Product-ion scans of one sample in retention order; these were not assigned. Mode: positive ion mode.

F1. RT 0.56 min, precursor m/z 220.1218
90.061=48
91.062=5
95.056=6
98.031=11
116.041=9
122.064=91
123.069=5
124.082=8
140.073=9
144.107=5
184.102=22
185.105=7
202.112=29
220.121=100

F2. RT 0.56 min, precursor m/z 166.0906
75.017=2
84.967=10
102.976=3
107.057=2
120.087=100
121.090=6
131.062=5
149.065=3
166.092=40

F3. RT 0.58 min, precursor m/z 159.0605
75.099=3
99.981=3
100.082=100
107.001=6
113.966=3
114.981=4
115.990=4
125.007=6
125.967=3
128.012=3
128.957=5
131.979=3
146.965=10
159.061=3

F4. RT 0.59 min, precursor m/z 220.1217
85.071=3
90.062=31
91.065=2
95.054=1
103.081=1
116.041=5
122.064=12
124.079=5
132.107=1
142.091=3
184.103=11
202.111=25
203.124=1
220.121=100

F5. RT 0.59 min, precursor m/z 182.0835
96.088=5
113.970=10
114.972=6
122.048=11
122.064=15
138.072=5
140.975=7
141.944=4
141.968=5
156.977=6
158.972=5
159.973=17
168.049=5
182.084=100

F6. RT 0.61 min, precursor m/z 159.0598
96.945=7
100.081=100
107.000=13
111.972=9
112.092=12
114.971=8
116.024=7
125.010=21
135.960=8
135.995=7
141.964=7
146.966=7
153.962=7
154.155=8

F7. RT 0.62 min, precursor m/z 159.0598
100.082=100
107.003=18
108.033=9
114.976=13
125.010=16
128.960=22
131.978=10
134.029=10
135.921=9
142.092=12
146.967=27
148.054=26
153.958=15
159.058=25

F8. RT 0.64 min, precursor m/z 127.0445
82.074=8
84.054=8
84.967=100
102.965=7
103.976=8
109.106=6
120.993=8
127.044=98

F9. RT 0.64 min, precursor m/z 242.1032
83.055=6
86.103=7
130.059=4
151.128=10
171.066=6
174.027=6
174.048=5
185.093=5
197.130=34
205.202=5
209.115=4
229.957=5
232.125=6
242.104=100

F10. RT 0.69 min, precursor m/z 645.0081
122.058=74
227.018=90
303.975=100
321.965=85
395.923=69
404.007=87
406.965=79
431.953=79
473.356=69
486.070=72
512.534=100
519.292=77
593.456=74
645.006=95

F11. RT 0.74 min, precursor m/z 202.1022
136.093=9
138.003=11
145.001=8
149.016=7
154.110=8
155.978=7
178.027=7
178.113=8
179.130=7
184.094=16
186.083=8
188.133=9
192.985=10
202.104=100

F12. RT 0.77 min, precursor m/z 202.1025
135.952=11
138.999=10
156.071=9
156.107=10
161.033=8
178.978=8
179.095=8
180.004=11
180.026=13
183.127=17
184.093=26
187.108=9
197.024=9
202.106=100

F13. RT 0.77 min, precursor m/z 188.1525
84.968=6
86.104=40
97.997=5
114.099=8
115.090=5
123.085=7
127.047=5
128.112=51
131.121=8
145.139=100
146.145=6
150.943=6
153.964=7
169.136=9

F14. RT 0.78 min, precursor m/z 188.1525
86.106=42
88.030=8
114.979=14
116.973=6
128.113=98
128.955=7
129.118=15
145.138=100
165.118=7
169.134=20
175.177=11
181.955=12
181.982=6
188.150=11

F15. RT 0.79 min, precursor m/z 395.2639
162.015=7
196.028=8
202.023=6
202.098=6
207.120=12
209.130=100
209.241=8
210.139=16
241.009=7
299.121=14
335.192=6
347.197=7
393.054=8
393.204=8

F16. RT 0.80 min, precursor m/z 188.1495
86.103=33
87.111=3
91.060=3
107.087=3
114.976=6
128.113=45
131.004=3
145.139=100
146.139=5
150.011=4
154.054=4
169.139=5
170.069=3
188.150=15

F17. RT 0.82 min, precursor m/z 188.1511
86.104=44
114.976=7
118.948=9
128.019=6
128.112=94
131.124=8
135.956=7
145.117=8
145.138=100
153.962=6
163.944=6
170.063=11
181.952=13
188.150=15

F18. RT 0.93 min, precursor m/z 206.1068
84.966=7
118.072=19
143.085=9
144.083=10
146.064=51
147.071=10
149.032=7
159.006=6
159.094=11
170.064=7
184.973=5
188.074=100
188.114=6
203.035=5

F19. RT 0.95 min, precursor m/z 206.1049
98.991=5
117.080=8
118.074=15
130.074=6
141.957=7
143.079=9
144.086=24
146.065=51
159.100=12
170.049=8
188.046=6
188.074=100
189.071=16
202.957=6

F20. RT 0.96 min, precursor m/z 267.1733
84.962=8
118.010=7
137.066=40
179.080=8
184.093=7
192.990=8
195.121=8
205.027=7
217.069=7
235.013=7
248.058=7
250.147=32
251.143=19
267.175=100

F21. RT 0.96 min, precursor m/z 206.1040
118.073=7
130.070=12
138.072=8
142.068=9
144.088=16
146.064=57
147.065=10
159.092=10
159.111=7
176.994=13
183.982=7
188.076=100
189.080=8
195.000=13

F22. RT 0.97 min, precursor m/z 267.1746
137.065=58
149.057=6
165.002=7
179.067=12
185.045=6
206.948=7
211.009=9
213.010=7
227.990=7
237.958=6
250.149=41
251.159=9
262.985=6
267.174=100

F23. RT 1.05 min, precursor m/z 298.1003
103.028=12
107.085=8
136.068=100
137.072=9
167.095=8
168.962=8
187.031=10
213.006=9
226.927=8
233.045=8
245.179=8
251.050=7
295.985=8
298.098=31

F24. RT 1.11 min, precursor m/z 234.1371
84.053=4
86.067=13
104.077=39
130.052=4
132.108=4
150.006=6
160.100=7
178.926=4
195.001=11
198.120=4
216.029=4
216.122=28
222.068=8
234.136=100

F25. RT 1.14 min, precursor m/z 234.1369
86.066=19
104.079=36
124.075=13
161.085=7
188.141=9
198.119=24
199.121=7
207.003=7
208.103=8
213.025=12
216.090=9
216.126=56
217.126=16
234.137=100

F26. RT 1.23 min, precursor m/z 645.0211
300.996=66
302.872=45
346.965=36
368.891=45
413.202=40
416.331=38
439.956=55
464.431=45
509.113=50
572.027=36
576.060=36
578.600=41
603.646=50
645.015=100

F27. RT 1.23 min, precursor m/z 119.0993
78.991=100
97.000=53
102.060=53

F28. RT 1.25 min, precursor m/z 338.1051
108.084=77
144.106=80
151.992=83
152.082=87
160.847=70
189.009=77
192.140=100
257.041=73
257.168=83
263.093=87
319.085=80
327.147=80
328.184=77
331.215=73

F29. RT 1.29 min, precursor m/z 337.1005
143.087=58
151.988=72
164.941=44
190.967=47
248.957=47
258.030=44
275.136=70
279.982=49
282.333=56
294.121=72
295.919=47
310.915=51
314.214=100
331.210=74

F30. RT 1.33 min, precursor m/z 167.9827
84.967=100
85.033=11
125.988=18
139.092=8
141.094=8
144.000=23
145.007=8
145.063=7
149.944=8
161.995=7
162.014=33

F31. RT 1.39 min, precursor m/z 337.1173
84.964=49
118.002=45
131.092=47
173.961=55
227.004=61
234.925=55
235.966=65
245.018=45
245.110=61
268.103=53
277.955=100
311.055=53
332.246=53
334.945=63

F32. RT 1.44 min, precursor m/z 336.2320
89.069=27
176.847=35
195.034=26
198.016=28
206.120=100
237.038=53
249.052=25
256.157=25
265.919=25
288.951=32
291.235=29
307.048=28
309.989=25
322.903=27

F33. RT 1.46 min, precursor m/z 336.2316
83.097=17
121.072=10
164.876=10
206.073=12
206.096=10
206.123=80
245.924=11
255.920=13
257.114=14
286.125=12
287.946=14
331.876=13
334.164=13
336.233=100

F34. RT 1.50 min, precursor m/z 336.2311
113.968=8
123.115=7
129.140=10
206.122=81
207.129=8
235.077=7
253.964=11
266.083=10
275.288=10
279.977=10
313.899=8
320.074=12
326.133=10
336.231=100

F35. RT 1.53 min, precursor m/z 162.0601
116.053=4
130.037=3
130.052=5
134.066=17
134.993=3
135.067=4
144.047=3
162.059=100

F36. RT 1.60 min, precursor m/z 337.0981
188.183=66
190.023=64
206.125=86
207.126=100
238.049=89
239.118=59
259.127=64
264.009=59
269.977=59
289.943=64
292.180=59
293.042=61
312.015=64
331.219=100

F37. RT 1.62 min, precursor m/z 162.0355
99.998=26
115.059=16
116.056=21
125.990=20
129.951=16
131.013=22
133.056=36
134.067=24
138.999=17
139.992=30
140.993=17
145.053=25
160.034=25
162.039=100

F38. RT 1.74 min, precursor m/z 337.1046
84.970=100
104.055=72
129.060=75
136.954=63
166.096=63
223.100=100
230.884=81
242.038=75
261.987=84
265.976=72
268.864=66
280.974=81
302.224=94
308.892=81

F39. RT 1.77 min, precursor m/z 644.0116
114.124=10
240.983=10
290.884=9
330.986=10
394.178=10
447.919=10
483.502=9
491.092=8
501.297=10
520.253=9
522.948=8
530.575=10
539.893=10
644.010=100

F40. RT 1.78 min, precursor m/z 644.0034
214.923=6
422.757=7
443.872=7
446.997=8
499.823=6
513.953=7
528.649=7
551.930=7
561.503=7
566.020=7
607.872=10
622.021=7
637.844=6
644.008=100

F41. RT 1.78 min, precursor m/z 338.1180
109.107=53
118.091=53
166.091=49
177.043=53
223.096=41
229.064=100
270.040=41
287.156=47
293.944=49
302.198=45
313.883=57
326.985=49
331.239=72
335.949=60

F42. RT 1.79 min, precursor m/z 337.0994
89.015=46
120.080=45
125.137=57
127.154=43
162.924=43
177.042=68
189.118=73
197.971=48
202.964=48
206.931=73
234.044=70
259.088=48
331.225=100
335.172=45

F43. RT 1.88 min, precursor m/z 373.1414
231.047=5
265.962=5
288.732=5
293.963=5
297.086=4
307.995=5
315.880=5
317.382=5
332.009=5
338.945=6
340.176=5
360.022=5
371.271=5
373.141=100

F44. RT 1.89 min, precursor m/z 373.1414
101.087=4
152.080=4
212.919=4
244.989=4
306.373=4
307.733=4
319.164=4
325.031=4
327.961=4
332.898=4
356.176=4
358.011=4
371.192=4
373.140=100

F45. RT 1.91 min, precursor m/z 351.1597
144.072=19
145.073=9
149.081=22
164.068=10
197.042=10
221.101=100
222.111=18
232.981=14
300.125=11
304.019=15
312.131=10
315.217=10
333.159=27
334.149=11

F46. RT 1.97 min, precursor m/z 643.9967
231.004=72
374.986=72
392.924=87
414.175=72
461.257=72
470.723=74
471.300=69
484.087=67
487.302=64
497.945=72
512.161=90
531.330=100
592.932=79
641.021=87

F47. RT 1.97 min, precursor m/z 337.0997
109.081=41
115.091=41
119.061=43
128.009=38
131.081=68
148.995=41
158.121=43
172.066=59
178.956=40
206.110=48
207.124=100
283.966=54
299.689=38
309.014=46

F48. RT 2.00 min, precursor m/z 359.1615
113.067=6
141.102=8
187.914=10
192.075=15
232.828=7
253.151=12
263.063=7
278.047=8
300.063=7
315.969=8
328.197=9
335.924=9
339.219=14
359.163=100

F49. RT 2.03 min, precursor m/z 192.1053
107.057=7
119.097=9
133.068=6
134.065=5
135.040=5
147.953=8
167.983=10
169.011=9
170.976=4
181.094=7
192.104=100

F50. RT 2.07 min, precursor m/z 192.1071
91.030=3
107.058=4
126.960=4
135.051=3
149.022=4
150.056=3
154.953=4
167.980=6
168.065=4
168.947=3
169.001=3
174.099=4
187.067=6
192.106=100

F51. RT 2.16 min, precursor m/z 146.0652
84.969=9
98.981=3
104.016=4
118.073=4
121.972=8
122.028=3
125.025=4
128.055=23
129.059=6
129.951=3
133.989=3
134.029=3
142.029=3
146.066=100

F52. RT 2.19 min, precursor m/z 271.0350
92.057=12
108.052=14
116.034=7
156.016=100
157.020=5
158.015=3
193.129=4
269.179=4
271.034=52

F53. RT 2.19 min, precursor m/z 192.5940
84.948=14
118.077=9
128.055=23
132.056=7
146.067=100
146.962=9
153.985=9
159.020=5
167.972=8
174.057=23
175.058=5
181.072=12
190.006=8

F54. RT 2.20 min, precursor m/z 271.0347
92.057=11
108.051=13
116.034=3
156.017=100
157.018=6
158.014=3
271.035=54

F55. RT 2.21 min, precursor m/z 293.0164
118.093=7
128.070=6
141.169=6
151.116=5
151.153=9
184.039=5
210.107=5
230.004=8
242.938=5
265.013=6
271.012=7
275.101=6
280.992=7
293.017=100

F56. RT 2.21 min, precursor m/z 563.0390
155.966=3
156.015=4
221.126=3
253.994=4
271.037=12
273.040=4
293.016=100
294.015=13
295.001=3
311.024=6
345.007=7
363.011=4
463.746=3
481.983=3

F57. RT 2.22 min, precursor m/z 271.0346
92.057=12
108.051=15
116.034=5
156.016=100
157.018=7
158.012=3
271.035=49

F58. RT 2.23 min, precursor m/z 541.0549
108.055=3
116.032=4
156.016=51
157.021=4
158.011=3
271.034=100
271.114=2
272.037=13
273.032=14
273.074=3
363.012=2
441.088=3
510.009=3

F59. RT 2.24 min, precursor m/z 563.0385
156.020=6
202.024=2
271.039=14
273.028=5
293.017=100
294.017=9
295.015=14
311.031=7
326.987=3
327.990=3
345.003=4
363.010=4
412.137=2
503.949=2

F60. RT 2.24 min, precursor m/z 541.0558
142.164=3
156.018=34
157.016=4
271.035=100
272.034=14
273.024=3
308.979=3
337.214=4
371.067=3
449.038=4
461.893=4
466.090=3
472.970=4
476.673=3

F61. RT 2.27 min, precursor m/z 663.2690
157.015=5
286.161=5
303.137=5
341.939=6
343.132=100
344.135=24
345.136=11
420.697=7
453.902=6
550.901=6
571.330=6
580.184=6
621.968=6
622.025=13

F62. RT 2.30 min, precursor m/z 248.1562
84.086=16
112.119=15
116.081=10
119.052=11
131.054=11
155.124=42
197.117=10
225.090=57
226.064=12
226.102=41
227.153=12
229.204=51
230.203=15
248.155=100

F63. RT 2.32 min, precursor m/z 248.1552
112.117=13
113.078=8
120.063=7
129.143=15
155.124=30
156.128=8
207.093=8
209.093=7
225.094=100
226.098=29
229.207=47
230.214=9
240.117=8
248.155=82

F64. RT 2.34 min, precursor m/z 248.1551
112.116=22
113.077=9
115.111=14
118.094=12
119.054=9
120.064=9
155.122=34
212.176=13
225.095=100
226.096=17
227.150=10
229.206=53
240.148=15
248.154=88

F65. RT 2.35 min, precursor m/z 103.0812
75.051=52
79.005=7
84.963=3
88.010=5
88.030=4
90.025=5
97.034=14
99.031=6
101.067=3
103.081=100

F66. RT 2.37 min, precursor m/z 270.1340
141.072=4
144.008=4
155.988=4
156.016=12
177.046=7
194.028=4
195.057=9
215.060=4
218.077=14
220.099=5
223.051=12
251.077=4
260.047=4
270.134=100

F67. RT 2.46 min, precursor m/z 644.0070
245.093=10
275.917=9
313.226=11
416.210=12
461.033=10
471.023=10
489.290=9
490.681=9
545.015=10
546.864=10
574.509=10
614.785=12
617.184=11
644.008=100

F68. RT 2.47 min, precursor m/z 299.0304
120.051=8
136.043=32
148.038=7
148.058=18
159.096=8
161.152=9
183.093=7
183.968=7
184.008=33
185.013=11
241.022=7
255.000=10
281.102=7
299.029=100

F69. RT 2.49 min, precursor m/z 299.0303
93.042=9
94.047=8
97.109=9
117.036=10
120.050=17
136.047=18
148.055=15
163.076=7
184.010=46
237.031=7
239.057=9
289.179=10
289.701=8
299.026=100

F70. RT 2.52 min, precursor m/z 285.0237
92.055=7
108.050=10
109.042=6
110.064=6
130.022=8
156.017=100
158.137=6
170.957=6
208.079=8
217.041=6
260.933=8
283.058=7
283.149=6
285.023=46

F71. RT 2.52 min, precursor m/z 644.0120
171.049=8
203.011=10
241.015=8
323.950=8
331.348=8
355.979=8
362.654=11
417.067=8
504.857=11
508.121=9
559.273=9
581.339=8
589.914=14
644.011=100

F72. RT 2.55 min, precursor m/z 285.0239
92.058=19
97.074=3
108.051=17
122.128=3
128.995=3
156.017=100
156.070=3
157.021=7
214.958=3
222.003=3
251.165=3
265.078=3
270.088=3
285.024=41

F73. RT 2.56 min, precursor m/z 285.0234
85.038=7
92.056=20
108.049=23
137.088=7
149.053=7
156.014=100
238.944=8
241.956=9
247.138=7
261.107=7
261.962=9
280.942=7
283.164=7
285.026=55

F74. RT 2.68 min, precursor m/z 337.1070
143.124=5
144.138=4
147.075=5
153.069=5
166.021=4
175.034=4
181.026=11
194.035=4
211.035=6
220.039=6
249.039=4
271.081=6
312.209=4
337.106=100

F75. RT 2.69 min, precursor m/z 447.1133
131.021=4
193.025=4
202.024=3
211.031=14
229.041=36
230.047=4
247.058=4
278.059=3
310.083=4
311.063=7
312.072=3
329.015=5
329.073=100
330.071=24

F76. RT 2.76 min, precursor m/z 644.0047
210.107=9
384.080=11
386.965=11
404.980=11
422.760=12
446.097=10
450.872=12
465.063=10
473.900=12
500.691=10
580.794=12
597.066=11
622.017=9
644.012=100

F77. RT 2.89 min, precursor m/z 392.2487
223.096=9
234.877=9
237.038=11
259.845=9
266.035=9
290.048=9
294.984=12
319.668=13
319.692=13
331.987=11
354.180=10
369.125=15
371.164=14
392.249=100

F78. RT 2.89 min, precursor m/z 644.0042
163.019=9
184.952=9
248.091=12
327.019=10
347.718=9
376.975=9
437.510=8
448.163=11
456.898=10
484.994=9
512.329=8
625.332=10
641.086=9
644.008=100

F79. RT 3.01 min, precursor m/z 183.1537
85.065=5
97.976=8
100.088=5
101.957=6
113.967=4
141.964=10
151.068=4
156.144=100
157.150=17
159.975=8
160.996=5
161.111=5
173.980=4
183.153=38

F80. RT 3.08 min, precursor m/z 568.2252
196.174=13
411.217=98
429.230=50
429.415=13
430.236=32
438.691=17
447.238=74
465.255=24
508.343=14
527.205=44
545.207=100
546.208=22
547.215=15
563.215=50

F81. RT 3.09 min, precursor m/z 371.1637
161.096=4
173.139=4
241.104=4
291.945=3
297.089=3
302.954=3
309.914=3
332.241=3
339.012=3
359.251=5
360.252=3
369.178=4
369.364=6
371.161=100

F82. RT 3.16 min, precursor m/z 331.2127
130.073=11
149.059=17
149.104=8
174.963=9
177.117=7
206.119=8
253.088=8
264.143=8
313.209=7
320.957=9
329.056=9
329.194=10
329.709=7
331.212=100

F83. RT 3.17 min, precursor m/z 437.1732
118.007=22
180.108=14
303.175=16
306.060=24
308.148=14
337.989=12
349.076=14
364.821=13
378.094=25
379.105=17
414.121=18
416.215=14
420.144=59
437.176=100

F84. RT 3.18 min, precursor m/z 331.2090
99.994=8
130.114=9
165.108=9
176.897=9
197.099=12
199.120=11
208.106=10
209.884=18
219.057=11
225.062=10
233.009=9
280.238=9
329.212=9
331.209=100

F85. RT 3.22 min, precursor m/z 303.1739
118.066=6
124.082=26
139.103=6
180.106=100
180.134=5
181.113=12
187.013=7
194.109=6
226.963=6
227.127=6
232.985=6
233.036=5
285.169=6
301.177=8

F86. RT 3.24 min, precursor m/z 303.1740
79.061=5
96.089=4
117.048=5
124.082=21
148.078=5
149.138=5
180.106=100
181.110=11
194.083=5
207.078=5
257.114=5
272.928=5
301.165=7
303.176=19

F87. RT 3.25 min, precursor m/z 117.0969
75.054=24
81.073=7
83.056=5
87.051=5
89.065=49
101.067=6
113.975=7
117.097=100

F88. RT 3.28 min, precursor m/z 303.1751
124.080=33
138.094=5
151.080=5
179.093=5
180.105=100
181.110=8
201.014=6
251.913=5
253.148=9
257.136=12
258.060=8
260.052=6
294.919=6
303.176=16

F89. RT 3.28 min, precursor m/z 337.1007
157.089=37
186.081=55
195.110=44
216.980=38
257.132=81
258.171=40
264.146=45
285.132=62
303.138=100
304.137=40
306.038=44
330.065=41
331.212=69
335.152=47

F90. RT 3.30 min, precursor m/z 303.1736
96.086=5
120.085=8
121.095=4
124.080=24
172.141=4
180.106=100
181.110=8
225.048=13
234.863=4
241.153=4
247.024=4
257.030=5
285.129=9
303.172=29

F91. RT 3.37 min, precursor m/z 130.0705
88.955=6
90.909=5
95.050=7
120.030=14
125.007=5
128.008=5
130.070=100

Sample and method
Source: Homo sapiens
Mass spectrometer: impact
Run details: time: day 2; method: C18 reverse phase, ESI positive, Maxis Impact HD; material: feces; clinical group: healthy; extract: ethanol-water (9:1)
Dataset: Malawi Legume Study
Tags: Stool, metabolomics
